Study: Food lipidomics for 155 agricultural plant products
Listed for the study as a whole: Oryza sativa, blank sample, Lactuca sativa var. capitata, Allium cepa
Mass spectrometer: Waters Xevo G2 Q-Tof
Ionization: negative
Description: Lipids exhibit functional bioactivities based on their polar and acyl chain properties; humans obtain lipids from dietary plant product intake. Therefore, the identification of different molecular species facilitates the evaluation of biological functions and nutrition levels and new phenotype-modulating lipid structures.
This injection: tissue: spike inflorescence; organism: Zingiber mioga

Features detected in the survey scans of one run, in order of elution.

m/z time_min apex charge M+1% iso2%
506.279 1.07 6.4e2 - - -
592.347 1.07 5.9e2 - - -
436.087 1.07 3.5e2 - - -
191.016 1.07 2.8e2 - - -
750.453 1.07 2.7e2 - - -
460.267 1.11 1.0e3 - - -
571.152 1.11 8.5e2 - - -
572.166 1.11 3.2e2 - - -
309.175 1.14 9.8e2 - - -
401.255 1.14 9.1e2 - - -
551.091 1.14 8.0e2 - - -
255.824 1.14 7.0e2 - - -
426.213 1.14 6.1e2 - - -
508.093 1.14 4.1e2 - - -
134.036 1.14 3.6e2 - - -
667.432 1.14 2.7e2 - - -
158.974 1.17 1.1e3 - - -
440.238 1.17 3.8e2 - - -
525.113 1.19 9.4e2 - - -
160.845 1.19 7.1e2 - - -
623.125 1.21 6.3e2 - - -
466.277 1.23 9.2e2 - - -
513.110 1.23 9.0e2 - - -
293.210 1.23 6.4e2 - - -
111.047 1.25 9.7e2 - - -
573.170 1.25 8.6e2 - - -
373.195 1.25 7.5e2 - - -
480.276 1.27 7.9e2 - - -
459.287 1.27 7.2e2 - - -
210.949 1.27 3.5e2 - - -
473.298 1.30 8.7e2 - - -
510.288 1.30 8.7e2 - - -
478.261 1.30 7.9e2 - - -
374.236 1.30 7.8e2 - - -
430.258 1.30 7.1e2 - - -
845.346 1.30 6.3e2 - - -
413.250 1.30 5.6e2 - - -
544.145 1.30 3.8e2 - - -
448.260 1.34 1.1e3 - - -
464.282 1.34 6.8e2 - - -
205.879 1.37 1.0e3 - - -
562.316 1.37 1.0e3 - - -
524.100 1.37 7.8e2 - - -
182.837 1.37 3.9e2 - - -
257.821 1.40 9.0e2 - - -
162.840 1.40 7.3e2 - - -
221.846 1.41 1.1e3 - - -
223.841 1.41 3.7e2 - - -
141.867 1.41 2.9e2 - - -
519.066 1.41 1.1e3 1 31 -
109.039 1.41 6.2e2 - - -
109.044 1.42 6.1e2 - - -
309.206 1.43 7.1e2 - - -
625.103 1.43 5.1e2 - - -
409.254 1.43 8.4e2 - - -
255.822 1.44 7.8e2 - - -
295.227 1.44 9.2e2 - - -
332.197 1.44 9.0e2 - - -
625.113 1.44 8.4e2 - - -
160.842 1.44 7.0e2 - - -
255.818 1.45 1.1e3 - - -
148.051 1.45 5.3e2 - - -
399.229 1.45 5.1e2 - - -
160.838 1.45 5.6e2 - - -
478.261 1.45 3.2e2 - - -
519.060 1.46 1.1e3 - - -
595.125 1.46 4.7e2 - - -
485.274 1.46 3.4e2 - - -
522.320 1.46 3.0e2 - - -
319.216 1.46 2.8e2 - - -
333.201 1.46 5.2e2 - - -
144.879 1.46 4.2e2 - - -
433.274 1.47 3.2e2 - - -
578.128 1.48 1.0e3 - - -
432.279 1.48 9.8e2 - - -
428.276 1.48 5.1e2 - - -
609.110 1.48 2.7e2 - - -
121.040 1.49 3.4e2 - - -
322.716 1.49 3.3e2 - - -
199.806 1.50 1.0e3 - - -
516.211 1.50 7.3e2 - - -
387.230 1.50 5.4e2 - - -
444.272 1.50 5.2e2 - - -
639.130 1.50 3.4e2 - - -
551.094 1.50 2.9e2 - - -
303.198 1.51 8.0e2 - - -
479.277 1.51 5.0e2 - - -
210.949 1.51 4.4e2 - - -
287.197 1.51 3.5e2 - - -
508.317 1.52 6.7e2 - - -
255.827 1.52 9.0e2 - - -
107.025 1.52 4.5e2 - - -
641.146 1.52 2.9e2 - - -
388.247 1.53 5.5e2 - - -
723.389 1.53 4.2e2 - - -
448.252 1.54 4.5e2 - - -
142.880 1.56 1.0e3 - - -
257.819 1.56 7.0e2 - - -
723.373 1.56 4.5e2 - - -
513.303 1.56 4.1e2 - - -
400.249 1.56 3.6e2 - - -
428.281 1.57 4.7e2 - - -
206.972 1.57 3.1e2 - - -
677.370 1.57 2.8e2 - - -
535.076 1.59 7.1e2 - - -
483.275 1.59 6.0e2 - - -
349.205 1.59 3.0e2 - - -
565.330 1.60 8.9e2 - - -
388.252 1.60 3.6e2 - - -
572.295 1.60 3.2e2 - - -
504.304 1.62 9.9e2 - - -
666.063 1.62 9.4e2 - - -
377.228 1.62 4.9e2 - - -
534.077 1.62 4.8e2 - - -
463.261 1.62 4.6e2 - - -
446.291 1.62 4.5e2 - - -
136.052 1.63 2.8e2 - - -
639.121 1.64 6.1e2 - - -
319.220 1.64 4.0e2 - - -
414.266 1.65 6.3e2 - - -
637.128 1.65 6.2e2 - - -
309.206 1.65 2.9e2 - - -
293.214 1.65 2.7e2 - - -
581.123 1.66 4.4e2 - - -
332.190 1.67 4.0e2 - - -
379.221 1.67 2.8e2 - - -
596.139 1.68 3.1e2 - - -
377.237 1.69 9.1e2 - - -
160.842 1.69 7.2e2 - - -
257.815 1.69 6.5e2 - - -
299.203 1.69 6.1e2 - - -
428.243 1.69 5.8e2 - - -
361.237 1.69 3.8e2 - - -
652.429 1.69 2.9e2 - - -
363.215 1.70 6.2e2 - - -
493.291 1.70 5.5e2 - - -
144.922 1.70 3.7e2 - - -
651.426 1.70 3.1e2 - - -
530.220 1.71 7.7e2 - - -
160.845 1.71 4.7e2 - - -
466.286 1.71 3.6e2 - - -
144.885 1.71 2.8e2 - - -
199.803 1.73 9.5e2 - - -
595.131 1.73 7.0e2 - - -
531.225 1.74 5.4e2 - - -
580.115 1.74 3.3e2 - - -
322.716 1.74 3.1e2 - - -
180.841 1.75 1.0e3 - - -
414.262 1.75 3.3e2 - - -
643.131 1.75 3.0e2 - - -
333.209 1.75 3.0e2 - - -
315.194 1.76 4.8e2 - - -
641.139 1.76 4.3e2 - - -
348.223 1.76 3.8e2 - - -
134.037 1.76 3.1e2 - - -
339.199 1.77 9.7e2 - - -
579.125 1.77 6.8e2 - - -
356.220 1.77 5.7e2 - - -
101.934 1.78 3.4e2 - - -
386.235 1.78 3.2e2 - - -
347.220 1.79 1.1e3 - - -
646.126 1.80 8.7e2 - - -
648.120 1.80 8.6e2 - - -
561.331 1.80 7.3e2 - - -
930.605 1.80 6.0e2 - - -
191.022 1.80 3.6e2 - - -
458.325 1.80 2.7e2 - - -
597.311 1.81 8.8e2 - - -
611.328 1.81 4.9e2 - - -
608.322 1.81 3.4e2 - - -
417.288 1.83 1.1e3 - - -
714.423 1.83 6.6e2 - - -
700.390 1.84 5.8e2 - - -
428.277 1.84 5.2e2 - - -
653.380 1.84 4.2e2 - - -
625.122 1.84 3.8e2 - - -
592.144 1.84 2.7e2 - - -
544.229 1.87 1.1e3 - - -
162.842 1.87 3.4e2 - - -
144.881 1.87 3.4e2 - - -
1002.477 1.87 3.1e2 - - -
476.284 1.90 6.9e2 - - -
608.164 1.90 6.1e2 - - -
431.248 1.90 4.4e2 - - -
593.135 1.92 1.0e3 - - -
109.041 1.92 5.8e2 - - -
325.209 1.92 2.9e2 - - -
545.242 1.95 9.2e2 - - -
327.214 1.95 7.3e2 - - -
529.325 1.95 4.0e2 - - -
349.206 1.95 3.0e2 - - -
530.226 1.95 2.7e2 - - -
937.637 1.96 9.8e2 - - -
563.209 1.96 4.7e2 - - -
191.014 1.96 4.3e2 - - -
593.246 1.96 4.2e2 - - -
255.822 1.96 3.6e2 - - -
667.155 1.96 2.7e2 - - -
656.154 1.98 7.8e2 - - -
545.341 1.98 7.8e2 - - -
